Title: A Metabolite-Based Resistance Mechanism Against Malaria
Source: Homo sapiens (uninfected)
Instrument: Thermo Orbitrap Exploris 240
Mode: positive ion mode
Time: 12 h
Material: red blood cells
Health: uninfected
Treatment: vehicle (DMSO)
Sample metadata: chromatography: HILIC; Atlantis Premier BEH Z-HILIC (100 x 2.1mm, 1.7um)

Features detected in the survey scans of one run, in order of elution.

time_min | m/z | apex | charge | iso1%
0.84 | 479.204 | 2.7e5 | - | -
0.84 | 200.164 | 2.2e5 | - | -
0.84 | 207.159 | 2.2e5 | - | -
0.84 | 266.196 | 1.6e5 | - | -
0.84 | 481.217 | 1.5e5 | - | -
0.84 | 478.196 | 1.5e5 | - | -
0.84 | 407.181 | 1.4e5 | - | -
0.84 | 231.159 | 1.3e5 | - | -
0.84 | 405.165 | 1.1e5 | - | -
0.84 | 274.165 | 9.8e4 | - | -
0.84 | 508.207 | 9.5e4 | - | -
0.84 | 287.139 | 9.1e4 | - | -
0.84 | 358.222 | 8.8e4 | - | -
0.84 | 332.206 | 8.4e4 | - | -
0.84 | 448.186 | 8.3e4 | - | -
0.84 | 657.254 | 8.1e4 | - | -
0.84 | 681.481 | 7.9e4 | - | -
0.84 | 436.186 | 5.8e4 | - | -
0.86 | 377.170 | 3.9e5 | 1 | 24
0.86 | 244.190 | 2.3e5 | - | -
0.86 | 226.107 | 1.9e5 | - | -
0.86 | 226.180 | 1.7e5 | - | -
0.86 | 288.180 | 1.4e5 | - | -
0.86 | 624.170 | 1.3e5 | - | -
0.86 | 496.207 | 1.2e5 | - | -
0.86 | 300.107 | 1.1e5 | - | -
0.86 | 274.141 | 1.0e5 | - | -
0.86 | 422.228 | 1.0e5 | - | -
0.86 | 346.222 | 9.6e4 | - | -
0.86 | 360.238 | 9.6e4 | - | -
0.86 | 332.243 | 9.5e4 | - | -
0.86 | 317.149 | 8.0e4 | - | -
0.86 | 239.127 | 7.4e4 | - | -
0.86 | 599.249 | 6.9e4 | - | -
0.86 | 269.174 | 6.2e4 | - | -
0.86 | 211.133 | 5.7e4 | - | -
0.86 | 283.190 | 5.1e4 | - | -
0.86 | 376.232 | 4.7e4 | - | -
0.87 | 296.243 | 4.3e5 | - | -
0.87 | 273.167 | 4.3e5 | - | -
0.87 | 317.113 | 3.7e5 | - | -
0.87 | 242.102 | 3.0e5 | - | -
0.87 | 240.086 | 1.8e5 | - | -
0.87 | 186.149 | 1.7e5 | - | -
0.87 | 316.118 | 1.6e5 | - | -
0.87 | 540.233 | 1.4e5 | - | -
0.87 | 285.123 | 1.4e5 | - | -
0.87 | 524.202 | 1.4e5 | - | -
0.87 | 268.212 | 1.2e5 | - | -
0.87 | 295.211 | 9.8e4 | - | -
0.87 | 395.181 | 8.9e4 | - | -
0.87 | 526.218 | 7.5e4 | - | -
0.87 | 230.175 | 6.4e4 | - | -
0.89 | 172.133 | 4.6e5 | - | -
0.89 | 448.341 | 3.1e5 | - | -
0.89 | 528.232 | 3.0e5 | 1 | 31
0.89 | 355.126 | 2.8e5 | - | -
0.89 | 198.149 | 2.3e5 | - | -
0.89 | 494.191 | 1.9e5 | - | -
0.89 | 216.159 | 1.9e5 | - | -
0.89 | 409.160 | 1.9e5 | - | -
0.89 | 421.160 | 1.8e5 | - | -
0.89 | 228.159 | 1.8e5 | - | -
0.89 | 116.107 | 1.4e5 | - | -
0.89 | 325.248 | 9.0e4 | - | -
0.89 | 403.149 | 8.0e4 | - | -
0.89 | 420.331 | 6.7e4 | - | -
0.89 | 304.175 | 6.4e4 | - | -
0.89 | 661.285 | 5.6e4 | - | -
0.90 | 358.243 | 5.2e5 | - | -
0.90 | 268.175 | 5.1e5 | - | -
0.90 | 254.159 | 4.3e5 | - | -
0.90 | 298.186 | 4.0e5 | - | -
0.90 | 370.243 | 2.5e5 | - | -
0.90 | 512.202 | 2.2e5 | - | -
0.90 | 244.118 | 2.2e5 | - | -
0.90 | 214.253 | 2.1e5 | - | -
0.90 | 237.133 | 2.1e5 | - | -
0.90 | 654.131 | 2.0e5 | - | -
0.90 | 342.212 | 1.9e5 | - | -
0.90 | 228.123 | 1.9e5 | - | -
0.90 | 494.404 | 1.9e5 | - | -
0.90 | 650.438 | 1.3e5 | - | -
0.90 | 365.134 | 7.4e4 | - | -
0.92 | 223.154 | 5.2e5 | - | -
0.92 | 186.221 | 5.0e5 | - | -
0.92 | 347.123 | 4.7e5 | - | -
0.92 | 282.191 | 4.6e5 | - | -
0.92 | 370.295 | 4.4e5 | - | -
0.92 | 363.155 | 4.3e5 | - | -
0.92 | 188.128 | 4.2e5 | - | -
0.92 | 438.321 | 4.0e5 | - | -
0.92 | 287.080 | 3.9e5 | - | -
0.92 | 214.107 | 3.8e5 | - | -
0.92 | 652.410 | 3.6e5 | - | -
0.92 | 238.165 | 3.5e5 | - | -
0.92 | 544.228 | 3.3e5 | - | -
0.92 | 423.176 | 2.7e5 | - | -
0.92 | 346.331 | 2.6e5 | - | -
0.92 | 230.102 | 2.6e5 | - | -
0.92 | 442.352 | 2.3e5 | - | -
0.92 | 466.352 | 2.3e5 | - | -
0.92 | 349.139 | 2.3e5 | - | -
0.92 | 200.091 | 2.2e5 | - | -
0.92 | 215.125 | 2.0e5 | - | -
0.92 | 243.206 | 1.9e5 | - | -
0.92 | 377.134 | 1.8e5 | - | -
0.92 | 246.097 | 1.6e5 | - | -
0.92 | 560.221 | 1.5e5 | - | -
0.92 | 222.149 | 1.5e5 | - | -
0.92 | 168.065 | 1.4e5 | - | -
0.92 | 232.118 | 1.4e5 | - | -
0.92 | 381.165 | 1.3e5 | - | -
0.92 | 216.195 | 1.2e5 | - | -
0.92 | 304.211 | 9.4e4 | - | -
0.92 | 208.133 | 9.1e4 | - | -
0.92 | 272.185 | 8.7e4 | - | -
0.93 | 177.112 | 5.0e5 | - | -
0.93 | 133.086 | 3.9e5 | - | -
0.93 | 316.211 | 3.8e5 | - | -
0.93 | 198.160 | 3.7e5 | - | -
0.93 | 483.363 | 3.1e5 | - | -
0.93 | 139.123 | 2.8e5 | - | -
0.93 | 184.144 | 2.7e5 | - | -
0.93 | 202.180 | 2.5e5 | - | -
0.93 | 125.107 | 2.4e5 | - | -
0.93 | 542.206 | 2.2e5 | - | -
0.93 | 122.096 | 2.2e5 | - | -
0.93 | 261.111 | 2.2e5 | - | -
0.93 | 181.988 | 2.2e5 | - | -
0.93 | 203.108 | 1.8e5 | - | -
0.93 | 184.169 | 1.7e5 | - | -
0.93 | 277.085 | 1.5e5 | - | -
0.93 | 510.391 | 1.4e5 | - | -
0.93 | 244.154 | 1.3e5 | - | -
0.93 | 144.138 | 6.3e4 | - | -
0.93 | 664.161 | 5.7e4 | - | -
0.93 | 180.102 | 5.2e4 | - | -
0.95 | 190.979 | 4.5e5 | - | -
0.95 | 186.981 | 3.8e5 | - | -
0.95 | 90.055 | 3.4e5 | - | -
0.95 | 192.976 | 3.0e5 | - | -
0.95 | 302.196 | 2.0e5 | - | -
0.95 | 243.279 | 1.8e5 | - | -
0.95 | 167.013 | 1.4e5 | - | -
0.95 | 293.149 | 1.3e5 | - | -
0.95 | 613.158 | 1.2e5 | - | -
0.95 | 116.070 | 1.0e5 | - | -
0.95 | 223.988 | 9.3e4 | - | -
0.95 | 139.988 | 7.7e4 | - | -
0.95 | 143.959 | 7.1e4 | - | -
0.95 | 151.035 | 7.0e4 | - | -
0.95 | 124.039 | 6.0e4 | - | -
0.95 | 210.112 | 5.5e4 | - | -
0.95 | 104.070 | 5.3e4 | - | -
0.97 | 151.096 | 4.9e5 | - | -
0.97 | 100.112 | 2.5e5 | 1 | 7
0.97 | 284.187 | 1.3e5 | - | -
0.97 | 118.122 | 7.1e4 | - | -
0.97 | 144.065 | 4.6e4 | - | -
0.98 | 118.086 | 3.0e5 | 1 | 5
0.98 | 97.076 | 2.6e5 | 1 | 6
0.98 | 189.052 | 1.1e5 | - | -
0.98 | 129.102 | 6.1e4 | - | -
0.98 | 104.107 | 5.8e4 | - | -
0.98 | 73.076 | 5.6e4 | - | -
0.98 | 69.045 | 5.4e4 | - | -
1.00 | 150.055 | 4.5e5 | 1 | 10
1.00 | 173.078 | 4.2e5 | 1 | 7
1.00 | 168.123 | 1.8e5 | - | -
1.01 | 90.091 | 1.2e5 | - | -
1.01 | 243.183 | 7.1e4 | 2 | 33
1.03 | 98.071 | 3.6e5 | - | -
1.03 | 100.075 | 4.6e4 | - | -
1.07 | 196.154 | 8.5e4 | - | -
1.07 | 240.161 | 5.3e4 | - | -
1.07 | 388.316 | 5.0e4 | - | -
1.09 | 80.049 | 3.2e5 | 1 | 6
1.09 | 232.154 | 2.4e5 | 1 | 10
1.10 | 97.039 | 2.4e5 | - | -
1.10 | 175.086 | 2.0e5 | 1 | 11
1.17 | 460.269 | 2.0e5 | 1 | 28
1.17 | 98.071 | 1.6e5 | - | -
1.18 | 375.321 | 1.6e5 | 1 | 22
1.20 | 139.123 | 6.5e4 | - | -
1.24 | 61.040 | 8.9e4 | - | -
1.26 | 101.071 | 2.6e5 | 1 | 7
1.26 | 124.087 | 2.1e5 | - | -
1.26 | 115.123 | 9.6e4 | - | -
1.26 | 74.097 | 9.3e4 | - | -
1.27 | 131.081 | 3.8e5 | 1 | 7
1.27 | 128.118 | 1.7e5 | - | -
1.27 | 616.176 | 1.6e5 | - | -
1.27 | 87.091 | 1.2e5 | - | -
1.27 | 103.086 | 8.1e4 | - | -
1.30 | 239.106 | 6.4e4 | - | -
1.34 | 708.510 | 3.2e5 | 1 | 45
1.34 | 364.342 | 7.5e4 | - | -
1.34 | 625.178 | 6.1e4 | 1 | 32
1.34 | 343.331 | 5.4e4 | 1 | 23
